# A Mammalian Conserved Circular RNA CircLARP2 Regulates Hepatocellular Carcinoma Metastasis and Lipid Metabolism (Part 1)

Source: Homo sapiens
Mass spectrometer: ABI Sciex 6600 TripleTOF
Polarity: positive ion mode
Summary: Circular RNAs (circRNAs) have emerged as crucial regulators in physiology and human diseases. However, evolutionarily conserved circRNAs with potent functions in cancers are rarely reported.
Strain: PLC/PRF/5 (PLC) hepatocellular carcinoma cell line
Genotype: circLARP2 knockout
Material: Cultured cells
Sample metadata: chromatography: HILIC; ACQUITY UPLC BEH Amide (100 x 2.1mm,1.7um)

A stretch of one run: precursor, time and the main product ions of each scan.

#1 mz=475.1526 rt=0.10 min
TOP, > 50 %: [213.0476, 289.0810]
HIGH, 15–50 %: [96.9190]
MID, 4–15 %: [114.8925, 139.9050, 242.8421, 307.1128, 363.1837, 419.2790, 457.0774]

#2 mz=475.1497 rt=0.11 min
TOP, > 50 %: [475.1429]
HIGH, 15–50 %: [213.0681, 289.0786]
MID, 4–15 %: [72.0772, 112.8905, 139.9117, 257.9746, 273.9481, 345.0999, 363.1516, 363.1998, 381.0899, 419.2387]

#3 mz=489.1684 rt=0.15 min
TOP, > 50 %: [489.1728]
HIGH, 15–50 %: [200.8611, 395.1165, 395.1556, 471.1723]

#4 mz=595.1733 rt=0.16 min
TOP, > 50 %: [409.1009, 577.1693, 593.3438]

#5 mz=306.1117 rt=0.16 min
TOP, > 50 %: [81.0733, 120.0384, 170.0803, 213.0517, 213.0620]

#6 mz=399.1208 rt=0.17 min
TOP, > 50 %: [213.0538]
HIGH, 15–50 %: [399.1209]
MID, 4–15 %: [101.0557, 111.0512, 121.0289, 129.0543]
LOW, ≤ 4 %: [71.0821, 83.0502, 111.0364, 111.0423, 112.8905, 229.0550, 290.1045, 305.0722, 312.0553]

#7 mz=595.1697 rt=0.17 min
TOP, > 50 %: [213.0641, 501.1361]

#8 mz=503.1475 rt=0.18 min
TOP, > 50 %: [503.1482]
HIGH, 15–50 %: [121.0273, 281.0525, 409.1038]
MID, 4–15 %: [80.9456, 89.0587, 133.0793, 147.0531, 147.0718, 177.1137, 181.9563, 213.0497, 216.8239, 223.0821, 224.0024, 224.0171, 225.8358, 281.0713, 330.0819, 408.1351, 409.1265, 415.0513]

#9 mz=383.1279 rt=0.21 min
TOP, > 50 %: [383.1336]
HIGH, 15–50 %: [96.9204, 119.0843, 121.0304, 197.0575, 289.0858]
MID, 4–15 %: [67.0512, 80.9506, 81.0657, 81.0746, 82.9426, 85.1027, 95.0851, 111.1223, 123.1140, 123.9417, 135.0725, 139.0437, 151.0745, 181.0646, 187.1525, 289.0619]

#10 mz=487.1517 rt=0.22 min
TOP, > 50 %: [487.1454]
HIGH, 15–50 %: [258.8217]
MID, 4–15 %: [80.9430, 164.9173, 200.8591, 322.8130, 327.0838, 443.0870]

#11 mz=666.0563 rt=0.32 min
TOP, > 50 %: [514.0465]
HIGH, 15–50 %: [356.9947, 359.0128, 372.9916, 374.9917, 501.0229, 501.0512, 509.0408, 514.0593, 663.9581]
MID, 4–15 %: [156.0476, 233.0750, 252.9973, 263.0459, 263.0596, 494.0176, 501.1141, 510.0400, 514.1039, 620.0701, 649.0558, 649.0809]

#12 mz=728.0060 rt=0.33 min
TOP, > 50 %: [666.0563]
HIGH, 15–50 %: [390.0269, 666.0707]

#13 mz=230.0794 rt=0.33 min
TOP, > 50 %: [124.0888, 148.0858]
HIGH, 15–50 %: [42.0370, 107.0598, 213.0538]

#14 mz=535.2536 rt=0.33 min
TOP, > 50 %: [329.0793]
HIGH, 15–50 %: [507.3112]

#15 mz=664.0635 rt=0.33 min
TOP, > 50 %: [664.0704]
HIGH, 15–50 %: [608.3755]
MID, 4–15 %: [551.3087, 551.3384, 607.3915, 608.3893]

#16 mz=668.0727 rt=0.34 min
TOP, > 50 %: [516.0461, 668.0669]
HIGH, 15–50 %: [359.0021, 374.9917, 496.0091, 503.0568, 511.0147]
MID, 4–15 %: [121.0119, 156.0388, 156.0494, 293.0680, 293.0920, 331.0118, 346.9951, 350.0171, 359.9986, 457.0293, 502.0362, 502.0582, 622.0872, 651.0443, 651.0944]

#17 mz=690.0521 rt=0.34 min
TOP, > 50 %: [672.1957]

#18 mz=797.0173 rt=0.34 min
TOP, > 50 %: [712.0064]
HIGH, 15–50 %: [523.4528, 715.0243]

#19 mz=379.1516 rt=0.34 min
TOP, > 50 %: [267.0196]

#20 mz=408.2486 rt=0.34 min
TOP, > 50 %: [89.0600, 133.0842]
HIGH, 15–50 %: [133.0923, 195.1153, 408.2430]

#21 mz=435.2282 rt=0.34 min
TOP, > 50 %: [149.0930, 267.0380, 323.0933, 379.1666]
HIGH, 15–50 %: [57.0728, 98.9828, 121.0969, 267.0540, 435.2333]

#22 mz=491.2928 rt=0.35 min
TOP, > 50 %: [379.1639, 435.2421]
HIGH, 15–50 %: [57.0686, 149.1016, 323.1034]
MID, 4–15 %: [205.1577, 267.0403, 286.1165, 323.1337, 491.2947]

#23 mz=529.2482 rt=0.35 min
TOP, > 50 %: [529.2559]
HIGH, 15–50 %: [529.2170]

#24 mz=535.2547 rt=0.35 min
TOP, > 50 %: [329.0920, 535.2534]
HIGH, 15–50 %: [329.1150]
MID, 4–15 %: [507.3144]

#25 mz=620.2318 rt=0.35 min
TOP, > 50 %: [535.2632]
HIGH, 15–50 %: [329.0793]

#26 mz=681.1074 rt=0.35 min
TOP, > 50 %: [509.0884, 516.0716, 664.1283]

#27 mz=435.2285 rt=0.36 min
TOP, > 50 %: [267.0380, 323.0959, 379.1529]
HIGH, 15–50 %: [57.0696, 149.0896, 267.0219, 267.0288, 323.1312, 379.1721]

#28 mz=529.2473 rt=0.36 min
TOP, > 50 %: [529.2203, 529.2591, 529.2817]

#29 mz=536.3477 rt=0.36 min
TOP, > 50 %: [281.0454]
HIGH, 15–50 %: [147.0633, 329.0869, 330.0972, 415.0169, 415.0341, 435.2245, 435.2421, 491.2885, 503.0915, 503.1199]
MID, 4–15 %: [221.0697, 341.0006, 341.0188, 491.3134]

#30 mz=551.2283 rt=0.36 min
TOP, > 50 %: [345.0451, 345.0685]
HIGH, 15–50 %: [109.0948]

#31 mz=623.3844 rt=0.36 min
TOP, > 50 %: [511.2403, 567.3000, 567.3369, 623.3847]

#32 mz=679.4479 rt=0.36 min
TOP, > 50 %: [567.3234, 623.3812]
HIGH, 15–50 %: [511.2816]

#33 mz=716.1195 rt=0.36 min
TOP, > 50 %: [716.1107]
HIGH, 15–50 %: [672.1046, 672.1410]

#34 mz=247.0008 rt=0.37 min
TOP, > 50 %: [136.0657]
MID, 4–15 %: [57.0675, 95.0796, 95.0878, 136.0837, 148.0619, 175.1034]

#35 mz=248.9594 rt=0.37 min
TOP, > 50 %: [59.9882, 72.0450, 88.0181, 124.0904, 161.1048]
HIGH, 15–50 %: [59.0439, 59.0515, 69.0706, 81.0670, 88.0273, 95.0906, 100.0763, 115.0537, 116.0447, 137.0526, 148.0739, 148.0858, 151.0572, 161.0424, 165.1123, 166.1069, 175.0569]

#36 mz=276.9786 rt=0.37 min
TOP, > 50 %: [85.0612, 121.0382, 149.0244, 161.1013, 171.1100]

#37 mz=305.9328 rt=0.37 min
TOP, > 50 %: [306.1310]

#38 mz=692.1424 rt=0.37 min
TOP, > 50 %: [692.1353, 692.1908]

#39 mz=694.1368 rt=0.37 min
TOP, > 50 %: [694.1405]
LOW, ≤ 4 %: [373.0458, 399.1406, 419.0689, 445.0592, 472.0848, 578.1251, 578.1689, 606.1420, 632.1338, 650.1302, 691.9838, 692.0540]

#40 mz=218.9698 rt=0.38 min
TOP, > 50 %: [91.0536, 93.0720, 203.1479]

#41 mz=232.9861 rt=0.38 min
TOP, > 50 %: [161.0799, 162.0927]
HIGH, 15–50 %: [72.0438, 134.0895]
MID, 4–15 %: [100.0749, 133.0874, 146.0562, 147.0582, 150.0572, 153.0291, 160.0773, 163.1141]

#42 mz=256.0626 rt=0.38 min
TOP, > 50 %: [45.0304, 67.0512, 88.0721, 89.0560, 168.0322]

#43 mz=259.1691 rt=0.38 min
TOP, > 50 %: [41.0372, 57.0675, 188.0802, 203.1119]

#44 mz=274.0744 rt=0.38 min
TOP, > 50 %: [88.0748, 141.0342, 153.0238, 210.0615, 232.1598]
HIGH, 15–50 %: [81.0670, 106.0806, 140.0480, 150.0348, 168.0504, 168.9825, 181.0589, 200.0136, 256.2576]

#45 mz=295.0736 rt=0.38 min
TOP, > 50 %: [136.0542]

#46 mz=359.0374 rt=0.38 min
TOP, > 50 %: [341.0084]

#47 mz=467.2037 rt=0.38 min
TOP, > 50 %: [467.2002]
HIGH, 15–50 %: [198.9676, 242.9494, 311.0755, 311.0904, 355.0777]

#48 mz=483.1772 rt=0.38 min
TOP, > 50 %: [363.1730, 483.1804]
HIGH, 15–50 %: [89.0574, 284.1802]

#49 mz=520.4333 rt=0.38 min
TOP, > 50 %: [46.0660, 363.1596, 473.4383, 475.2899]
HIGH, 15–50 %: [89.0534, 307.1177, 351.3065, 351.3302, 363.1730, 419.2444, 473.4077, 473.4597, 475.2685]

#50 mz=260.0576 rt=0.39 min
TOP, > 50 %: [154.0372, 196.0468]
HIGH, 15–50 %: [127.0175, 154.0215, 172.0432]

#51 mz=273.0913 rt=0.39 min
TOP, > 50 %: [273.0905]
MID, 4–15 %: [168.0704, 231.1332, 256.0417]

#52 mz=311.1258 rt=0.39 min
TOP, > 50 %: [142.9380]
HIGH, 15–50 %: [71.0809, 95.0823]

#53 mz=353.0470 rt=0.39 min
TOP, > 50 %: [273.0975]
MID, 4–15 %: [242.0762]

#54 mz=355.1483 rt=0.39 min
TOP, > 50 %: [261.0215]
HIGH, 15–50 %: [273.0929]
MID, 4–15 %: [109.0273, 141.0693, 153.0012, 180.0525, 181.0646, 197.0594, 255.0825, 271.0809, 274.0993]
LOW, ≤ 4 %: [152.0571, 169.0647, 231.0841, 269.0418, 271.0670]

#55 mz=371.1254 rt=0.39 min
TOP, > 50 %: [71.0904, 111.0408, 129.0623, 353.0496]
HIGH, 15–50 %: [73.0420, 73.0528, 89.0666, 101.0557, 148.1166, 197.0594, 255.0780, 261.0192, 266.9875, 267.0104, 273.0766, 281.0431]

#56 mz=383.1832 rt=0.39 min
TOP, > 50 %: [89.0640, 107.0700, 383.1886]
HIGH, 15–50 %: [135.1133, 142.9347, 303.1070, 365.3185]

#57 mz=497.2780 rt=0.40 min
TOP, > 50 %: [363.1623, 441.2196]
HIGH, 15–50 %: [89.0547, 251.0409, 291.1082, 307.0956, 363.1837, 441.2403]

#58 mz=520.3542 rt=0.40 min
TOP, > 50 %: [46.0641, 363.1677, 363.1810, 419.2473]
HIGH, 15–50 %: [307.1103, 417.3763, 473.4169, 473.4383, 475.2930, 497.2962]
MID, 4–15 %: [133.0858, 473.4291, 475.3236]

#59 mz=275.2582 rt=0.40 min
TOP, > 50 %: [57.0792, 71.0821, 85.1001, 89.0613, 95.0851]

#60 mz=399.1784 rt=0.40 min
TOP, > 50 %: [399.1743]
HIGH, 15–50 %: [142.9397]
MID, 4–15 %: [89.0534, 101.0585, 213.0476, 261.0305]

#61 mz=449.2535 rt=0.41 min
TOP, > 50 %: [369.2936]
MID, 4–15 %: [307.1079]
LOW, ≤ 4 %: [251.0409, 307.1227, 351.2854]

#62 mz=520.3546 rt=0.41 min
TOP, > 50 %: [46.0689, 363.1703]
HIGH, 15–50 %: [363.1462, 419.2272, 473.4322, 475.2838]
MID, 4–15 %: [133.0825, 307.1005, 475.3022, 497.2524]

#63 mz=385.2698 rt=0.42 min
TOP, > 50 %: [385.2848]
HIGH, 15–50 %: [385.1855]
MID, 4–15 %: [384.0941, 385.1552]
